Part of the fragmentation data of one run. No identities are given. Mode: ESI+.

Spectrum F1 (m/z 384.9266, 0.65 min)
strong (>30%): 180.951 224.939
medium (5-30%): 136.961 178.953 222.940 223.942 143.946 151.939 179.951 194.945 150.940 180.896 187.115 270.030

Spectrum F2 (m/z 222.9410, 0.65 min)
strong (>30%): 108.961
medium (5-30%): 148.942 120.947 132.946 104.952 134.962
weak (<5%): 121.954

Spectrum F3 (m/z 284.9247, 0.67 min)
strong (>30%): 124.940 164.921 142.950 150.939 194.930
medium (5-30%): 136.925 166.935 112.901 109.994 148.924 126.955 155.986 154.932 138.938

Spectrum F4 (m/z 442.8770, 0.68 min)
strong (>30%): 170.928 214.915 186.920 129.103 140.915 203.020
medium (5-30%): 187.001 110.972 216.928 248.954 400.872 293.042 219.018 198.938

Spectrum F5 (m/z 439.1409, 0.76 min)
strong (>30%): 203.053 439.144 277.086
medium (5-30%): 174.989 216.111

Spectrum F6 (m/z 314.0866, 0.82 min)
strong (>30%): 136.061 119.036
medium (5-30%): 164.057 118.087
weak (<5%): 162.081

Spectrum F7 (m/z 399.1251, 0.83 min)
strong (>30%): 143.017 203.055
medium (5-30%): 139.053 207.060 100.074 183.014 119.008 159.013 101.009 148.038 183.060 222.109 145.049 261.045

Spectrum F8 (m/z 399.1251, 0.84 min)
strong (>30%): 113.007 131.018
medium (5-30%): 143.016 203.050 104.107 159.013 101.009 184.043

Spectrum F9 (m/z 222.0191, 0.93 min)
strong (>30%): 104.107
medium (5-30%): 105.109 107.050 144.079 204.097
weak (<5%): 164.106

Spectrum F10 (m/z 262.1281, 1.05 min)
strong (>30%): 112.039 114.093 135.028
medium (5-30%): 102.092 110.097 113.080 118.017 147.070 124.039
weak (<5%): 107.088

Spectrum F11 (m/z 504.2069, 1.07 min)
strong (>30%): 132.102
medium (5-30%): 147.045 143.019 258.097 119.050 309.835 198.032 245.049 212.074 308.103 149.059 130.086 460.181 261.041

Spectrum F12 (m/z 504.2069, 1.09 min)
strong (>30%): 132.101
medium (5-30%): 119.049 147.043 176.108 186.949 246.024 193.048 175.039 326.140 152.050 237.003 401.128 130.083 196.079

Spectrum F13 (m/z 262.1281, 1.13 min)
strong (>30%): 112.039 156.019 136.061 114.091 119.034
medium (5-30%): 168.102 104.104 117.059 143.072 135.030 145.043 124.023 144.100 132.080

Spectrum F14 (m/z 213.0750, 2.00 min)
strong (>30%): 108.021 110.036 169.073 123.044 121.063
medium (5-30%): 109.065 105.034 150.028 162.030 134.035 100.999 107.048 151.046 138.062

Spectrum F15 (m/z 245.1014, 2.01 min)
strong (>30%): 103.053
medium (5-30%): 109.064 121.065 105.067 105.034 201.099 167.010 129.012 119.082 139.073 100.074 159.043 118.037 159.089

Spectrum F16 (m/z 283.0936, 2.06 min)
strong (>30%): 121.028
medium (5-30%): 137.994 120.044 102.045 155.019 177.016 195.037 177.066 109.064 137.022 119.085 117.017 118.064 135.062

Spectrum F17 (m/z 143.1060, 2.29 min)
strong (>30%): 115.053
medium (5-30%): 117.055 128.049 141.053 103.046 104.942

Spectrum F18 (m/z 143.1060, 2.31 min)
strong (>30%): 115.053
medium (5-30%): 116.057 141.057 101.037 114.045 117.056
weak (<5%): 140.049

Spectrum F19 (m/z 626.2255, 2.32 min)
strong (>30%): 188.070 189.073
medium (5-30%): 146.059 147.062 160.094 205.097 145.023 206.043
weak (<5%): 159.089 340.071 104.070 104.107

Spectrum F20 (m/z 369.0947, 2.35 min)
strong (>30%): 119.048 143.068 208.076 141.021 112.075 146.060 178.085 177.016 147.040
medium (5-30%): 133.031 144.079 252.096 228.142 135.092

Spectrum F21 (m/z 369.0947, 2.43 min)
strong (>30%): 119.047 147.045 246.078 115.038 120.078 177.072 259.143 154.064 103.052
medium (5-30%): 132.077 117.033 124.992 121.027 152.959

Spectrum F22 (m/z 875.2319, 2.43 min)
strong (>30%): 455.115 279.034 383.082
medium (5-30%): 323.058 313.074 131.047 437.087 275.053 443.100 695.164 425.092 287.060 175.039 249.054

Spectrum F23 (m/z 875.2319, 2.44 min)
strong (>30%): 455.114 279.034 323.061 313.077
medium (5-30%): 443.107 245.050 533.114 383.081 437.091 617.132 411.076 143.018 287.060 209.030

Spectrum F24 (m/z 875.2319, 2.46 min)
strong (>30%): 455.115 313.075 279.034
medium (5-30%): 383.079 443.112 323.060 287.059 275.050 131.047 533.114 245.050 257.030 281.054 695.168

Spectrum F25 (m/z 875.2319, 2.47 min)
strong (>30%): 455.115 279.034
medium (5-30%): 323.058 313.075 245.049 383.083 443.106 271.065 437.089 695.164 455.079 257.030 281.052 199.143

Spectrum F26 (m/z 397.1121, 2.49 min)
strong (>30%): 175.039 147.045
medium (5-30%): 119.050 120.079 125.023 188.071 307.078 230.094 157.027 245.043 279.037 124.074 224.997 107.046

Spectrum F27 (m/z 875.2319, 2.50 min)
strong (>30%): 455.114 323.061
medium (5-30%): 279.034 313.075 443.109 245.049 275.052 257.029 383.078 131.047 353.051 533.115 437.091 425.086

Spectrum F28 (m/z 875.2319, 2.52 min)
strong (>30%): 455.114 279.034
medium (5-30%): 313.075 323.059 383.081 443.109 287.060 131.047 245.055 437.093 281.050 271.066 695.172 533.111

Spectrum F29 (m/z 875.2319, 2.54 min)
strong (>30%): 455.115 279.035 313.075
medium (5-30%): 383.082 323.062 443.106 533.113 617.136 271.066 437.092 695.164 275.047 131.048 249.059

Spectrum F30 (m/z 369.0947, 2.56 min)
strong (>30%): 206.078 146.058 182.082 119.047 158.060 207.085 147.044 138.092 168.102 118.071 145.031 144.042 127.032
medium (5-30%): 179.092

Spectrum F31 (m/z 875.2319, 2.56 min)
strong (>30%): 455.115 279.035 313.077 443.104
medium (5-30%): 245.049 383.079 323.061 281.047 279.074 695.167 533.113 131.047 275.052 127.037

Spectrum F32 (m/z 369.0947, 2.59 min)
strong (>30%): 207.084 146.058 118.064 206.079 147.065 175.072 305.088 309.078
medium (5-30%): 102.061 113.062 115.041 105.071 117.070 182.083

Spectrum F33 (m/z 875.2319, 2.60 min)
strong (>30%): 455.115 279.034
medium (5-30%): 323.063 383.084 313.075 257.028 275.052 443.101 245.050 695.170 159.030 281.048 231.032 287.054

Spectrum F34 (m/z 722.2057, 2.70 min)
strong (>30%): 179.048 175.039 131.048
medium (5-30%): 162.022 235.059 335.067 193.051 233.057 215.045 130.063 291.064 189.032 179.014 308.090

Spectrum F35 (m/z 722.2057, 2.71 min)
strong (>30%): 179.048 131.049 175.039 308.089 235.060 233.057 162.021
medium (5-30%): 193.049 335.068 189.034 130.066 245.059 395.091 145.060

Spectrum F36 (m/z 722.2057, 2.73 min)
strong (>30%): 179.048 131.048 175.039 162.021 193.048
medium (5-30%): 189.031 308.092 235.059 233.058 119.047 291.065 203.050 344.086 145.060

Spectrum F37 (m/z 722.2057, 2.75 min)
strong (>30%): 179.047 175.038 131.049 233.060 308.090 235.061 162.021
medium (5-30%): 145.058 163.036 245.060 189.033 291.065 147.041 395.084

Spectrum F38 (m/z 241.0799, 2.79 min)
strong (>30%): 145.027 107.049 135.042
medium (5-30%): 109.027 105.030 118.041 109.072 115.055 105.052 100.110 107.060 163.044 127.055 154.064

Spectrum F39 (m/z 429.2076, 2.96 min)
strong (>30%): 429.207
medium (5-30%): 203.050 114.053 192.103 260.079 271.082 198.115 200.105 267.162 178.979 259.088 113.058 221.137 150.091

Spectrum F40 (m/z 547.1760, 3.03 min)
strong (>30%): 133.061
medium (5-30%): 116.033 175.039 119.049 137.095
weak (<5%): 132.081 232.132 147.044

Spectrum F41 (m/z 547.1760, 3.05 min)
strong (>30%): 133.060
medium (5-30%): 175.039 147.043 159.043 116.034 119.050 131.043

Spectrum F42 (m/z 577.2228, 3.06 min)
strong (>30%): 175.040 147.042 119.050 577.216 197.022 166.020 171.042
medium (5-30%): 132.059 235.060 276.005 127.040 235.972 305.983 323.063

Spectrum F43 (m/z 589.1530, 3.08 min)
strong (>30%): 175.038
medium (5-30%): 131.048 177.053 173.057 147.042 245.092 217.094 365.105
weak (<5%): 126.053 331.078 230.060

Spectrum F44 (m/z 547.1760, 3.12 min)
strong (>30%): 133.060 116.033
medium (5-30%): 175.039 301.126 113.068 189.133 353.064 135.042 353.142 280.121 385.150 119.046 305.079
weak (<5%): 317.020

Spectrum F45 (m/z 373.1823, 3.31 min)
strong (>30%): 164.043 105.034 105.009 145.027 137.058 123.044 131.047
medium (5-30%): 197.163 143.047 270.143 132.101 119.049 112.999 115.022

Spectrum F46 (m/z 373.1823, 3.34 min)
strong (>30%): 105.033 122.033 123.044
medium (5-30%): 107.049 135.044 164.039 175.039 119.084 147.044 107.085 147.079 143.122 173.059 221.059

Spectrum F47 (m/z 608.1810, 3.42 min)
strong (>30%): 175.038 159.043
medium (5-30%): 103.053 187.038 133.064 147.044 287.055 215.030 333.060 305.065 149.060
weak (<5%): 176.107

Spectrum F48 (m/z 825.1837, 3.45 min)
strong (>30%): 411.125 825.181 573.122 291.026 411.201
medium (5-30%): 615.129 468.158 109.098 249.015 582.193 409.115 193.048 233.011 275.058

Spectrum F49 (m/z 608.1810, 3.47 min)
strong (>30%): 175.039 159.044
medium (5-30%): 187.039 103.053 333.061 215.031
weak (<5%): 235.060 131.048

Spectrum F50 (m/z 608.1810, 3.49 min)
strong (>30%): 175.039 159.043
medium (5-30%): 187.039 133.064 333.060 103.055 149.060
weak (<5%): 177.053 147.044 287.056

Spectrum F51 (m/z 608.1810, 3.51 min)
strong (>30%): 175.039 159.044
medium (5-30%): 187.039 131.047 148.048 103.053 161.058 133.065 243.062 192.037 215.032
weak (<5%): 119.046 333.059 326.153

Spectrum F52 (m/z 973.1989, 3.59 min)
strong (>30%): 973.195
medium (5-30%): 509.103 811.152 189.058
weak (<5%): 225.076 327.196 425.157 293.117 649.121 703.365 567.663 429.122

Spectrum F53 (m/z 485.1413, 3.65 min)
strong (>30%): 191.104 137.058 323.137 277.080 130.047 105.066 305.197 195.143 263.122 191.141
medium (5-30%): 212.070 110.071 210.116 124.058

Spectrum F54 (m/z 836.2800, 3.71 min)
strong (>30%): 175.038 147.042 159.044 207.065 193.048 543.148
medium (5-30%): 119.046 189.053 177.057 235.056 319.083 303.081 381.097 494.152

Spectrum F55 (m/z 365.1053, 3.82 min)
strong (>30%): 203.052
medium (5-30%): 186.054 161.059 113.069 263.104 156.066 100.073 212.106 185.044 110.071 116.059 123.044 140.086 103.052

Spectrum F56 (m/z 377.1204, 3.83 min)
strong (>30%): 136.060 137.064 105.031 146.058 186.089 156.092 124.039 179.082 111.053 281.084
medium (5-30%): 124.077 139.024 141.070 135.022

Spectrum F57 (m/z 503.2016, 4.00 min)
strong (>30%): 503.207 177.053
medium (5-30%): 147.041 371.167 130.051 335.097 162.110 209.095 149.059 171.078 104.108 107.060 131.046 382.969

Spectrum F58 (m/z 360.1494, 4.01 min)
strong (>30%): 115.037 136.060 105.070 127.038 121.100 109.026 121.062 175.081 159.079 109.062 101.024 133.060 190.083 124.039

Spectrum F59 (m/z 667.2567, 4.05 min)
strong (>30%): 667.258
medium (5-30%): 263.021 223.140 649.235 279.103 187.076 416.858 459.136 385.042 272.124 274.135 213.148 339.121 343.042

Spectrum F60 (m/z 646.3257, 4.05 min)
strong (>30%): 109.028 137.131 145.048 127.037 111.117 115.037 111.042
medium (5-30%): 514.193 109.098 147.040 173.152 306.182 145.098 251.164

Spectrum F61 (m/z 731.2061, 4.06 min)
strong (>30%): 731.206
medium (5-30%): 200.100 125.096 524.232 547.783 132.043 364.167 421.736 102.091 344.208 551.187 407.139 409.033 323.049

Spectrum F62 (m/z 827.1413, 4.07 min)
strong (>30%): 827.141 370.111 525.094 147.044
medium (5-30%): 749.293 337.036 515.096 350.082 481.954 452.133 371.197 335.097 228.141 279.071

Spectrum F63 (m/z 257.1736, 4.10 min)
strong (>30%): 195.090 111.080 196.100 133.028 208.072 130.064 107.049 105.070
medium (5-30%): 169.075 152.064 115.052 184.080 142.061 175.108

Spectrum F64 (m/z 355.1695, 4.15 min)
strong (>30%): 117.033 163.038 234.068 189.072 109.065 135.045 137.058 199.109 146.023 159.044 108.043 141.090 255.102 203.065

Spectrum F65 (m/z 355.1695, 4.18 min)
strong (>30%): 117.033 109.065 124.051 163.036 146.059 135.042 107.049 135.081
medium (5-30%): 163.075 121.027 111.043 120.084 189.053 169.036

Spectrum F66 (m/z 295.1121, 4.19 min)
strong (>30%): 109.026 108.043 122.060 128.033 110.022 110.060
medium (5-30%): 221.059 146.105 148.075 222.968 137.022 128.062 133.100 109.098

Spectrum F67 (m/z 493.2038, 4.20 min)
strong (>30%): 331.150 185.162 129.065 101.060
medium (5-30%): 269.021 229.040 186.103 144.082 151.067 120.079 279.161 230.114 139.093 375.055

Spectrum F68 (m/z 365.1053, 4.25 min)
strong (>30%): 137.062 136.058 110.049 109.061 130.047 107.048 203.050 194.020 150.074 116.059 227.046
medium (5-30%): 122.098 132.082 255.091

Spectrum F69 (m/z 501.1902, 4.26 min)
strong (>30%): 335.097 501.192 101.971 145.027 369.151 205.001 110.976 253.118 128.068 207.100 377.172 413.174 457.226 223.094

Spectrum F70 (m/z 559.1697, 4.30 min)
strong (>30%): 188.070 215.081 146.060 175.038 130.064 158.059 119.048 149.060
medium (5-30%): 156.081 248.105 118.064 206.077 278.122 180.079

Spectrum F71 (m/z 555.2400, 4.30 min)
strong (>30%): 555.241
medium (5-30%): 363.088 365.104 177.054 305.082 205.110 282.114 173.027 256.124 264.048 202.042 318.104 185.044 109.065

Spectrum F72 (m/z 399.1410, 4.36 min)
strong (>30%): 101.059 111.043 149.060
medium (5-30%): 135.080 219.039 179.087 107.049 231.117 165.099 130.067 179.126 143.072 169.076 188.084

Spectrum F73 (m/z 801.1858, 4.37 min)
strong (>30%): 351.050 477.079 153.017
medium (5-30%): 325.070 459.068 431.072 421.095 449.085 177.053 233.041 176.041 639.295 285.037
weak (<5%): 208.071

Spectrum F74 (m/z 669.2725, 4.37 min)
strong (>30%): 669.268 197.090 651.333 137.095 230.119 310.110 325.017 496.294 303.056 130.063 408.138
medium (5-30%): 381.056 651.262 182.047

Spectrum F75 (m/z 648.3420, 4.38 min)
strong (>30%): 157.157 115.038
medium (5-30%): 175.168 133.049 139.147 101.098 177.089 167.071 127.040 378.147 219.141 219.059 227.031 291.098

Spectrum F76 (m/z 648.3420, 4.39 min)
strong (>30%): 157.157
medium (5-30%): 175.039 133.050 401.087 136.062 147.044 115.037 175.167 142.086 172.069 145.052 163.075 101.096 324.019

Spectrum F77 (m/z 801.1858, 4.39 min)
strong (>30%): 351.048 477.081 153.017
medium (5-30%): 325.068 449.087 297.039 459.069 181.087 193.011 175.039 431.075 217.048 189.055 607.257

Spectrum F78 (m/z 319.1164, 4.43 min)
strong (>30%): 149.059 151.040
medium (5-30%): 123.044 153.066 137.062 275.087 106.040 152.008 181.063 175.071 105.066 103.056 165.072 151.109

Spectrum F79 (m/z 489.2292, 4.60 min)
strong (>30%): 489.230
medium (5-30%): 110.060 107.085 160.065 125.057 101.023 204.067 366.195 277.053 147.044 279.121 236.078 148.077 137.095

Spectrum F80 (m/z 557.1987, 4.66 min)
strong (>30%): 216.977 557.195 229.019 161.059 165.086 135.114 425.121
medium (5-30%): 194.051 135.081 179.106 317.082 120.078 273.129 109.029

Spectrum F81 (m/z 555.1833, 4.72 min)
strong (>30%): 555.181 365.101 303.048 147.040 107.085 195.066 137.059 363.092 188.091
medium (5-30%): 117.018 283.082 177.057 137.024 390.153

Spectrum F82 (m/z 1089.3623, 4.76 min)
strong (>30%): 303.048 331.173
medium (5-30%): 169.121 123.117 295.153 127.038 229.140 569.105
weak (<5%): 445.198 313.156 181.087 599.352 145.052 277.143

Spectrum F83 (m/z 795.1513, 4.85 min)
strong (>30%): 795.144 287.055 509.108 303.051 109.099 248.111 508.167 167.090
medium (5-30%): 145.027 353.097 328.172 303.075 171.028 175.081

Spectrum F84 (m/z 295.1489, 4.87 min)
strong (>30%): 221.106
medium (5-30%): 206.083 235.121 220.099 178.048 105.069 108.046 116.060 277.132 145.098 134.059
weak (<5%): 166.051 135.080 135.115

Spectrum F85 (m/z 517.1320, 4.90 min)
strong (>30%): 189.053 119.084 163.035
medium (5-30%): 341.113 153.025 355.074 219.075 337.068 103.052 201.124 131.046 135.026 169.121 145.027

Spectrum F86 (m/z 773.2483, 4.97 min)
strong (>30%): 147.044 175.038 303.045 471.162 126.056
medium (5-30%): 129.064 711.419 216.147 714.382 161.059 130.086 301.176 215.161 355.191

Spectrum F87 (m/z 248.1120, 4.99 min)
strong (>30%): 121.062 116.051 118.064
medium (5-30%): 148.049 112.038 119.073 122.056 154.066 148.086 130.073 123.078 120.052 110.060 191.084

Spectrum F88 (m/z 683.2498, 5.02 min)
strong (>30%): 683.251 515.208
medium (5-30%): 175.039 133.061 371.169 281.122 147.042 145.097 332.101 189.053 337.024 179.036 129.099 161.130

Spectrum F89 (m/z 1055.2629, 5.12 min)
strong (>30%): 383.111 275.053 303.046
medium (5-30%): 351.085 325.109 155.072 607.234 331.116 401.121 475.140 177.053 561.223 823.078 248.067

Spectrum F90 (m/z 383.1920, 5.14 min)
strong (>30%): 121.100 175.039 155.018
medium (5-30%): 142.073 163.057 210.061 185.006 107.085 158.084 124.112 128.068 249.086 109.026 171.046

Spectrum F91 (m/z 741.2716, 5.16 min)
strong (>30%): 741.270 207.065 147.078 189.053 147.044 165.054 467.059
medium (5-30%): 256.191 539.234 485.155 227.072 459.143 133.061 302.170

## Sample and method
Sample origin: Oldenlandia diffusa
Instrument: 6545 Q-TOF LC/MS
Preparation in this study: 50% ethanol extract; LC-Q-TOF (Agilent 6545), positive ion mode, data-dependent acquisition.
Run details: material: herbal medicine (traditional Chinese medicine) extract; extract: 50% ethanol
Project: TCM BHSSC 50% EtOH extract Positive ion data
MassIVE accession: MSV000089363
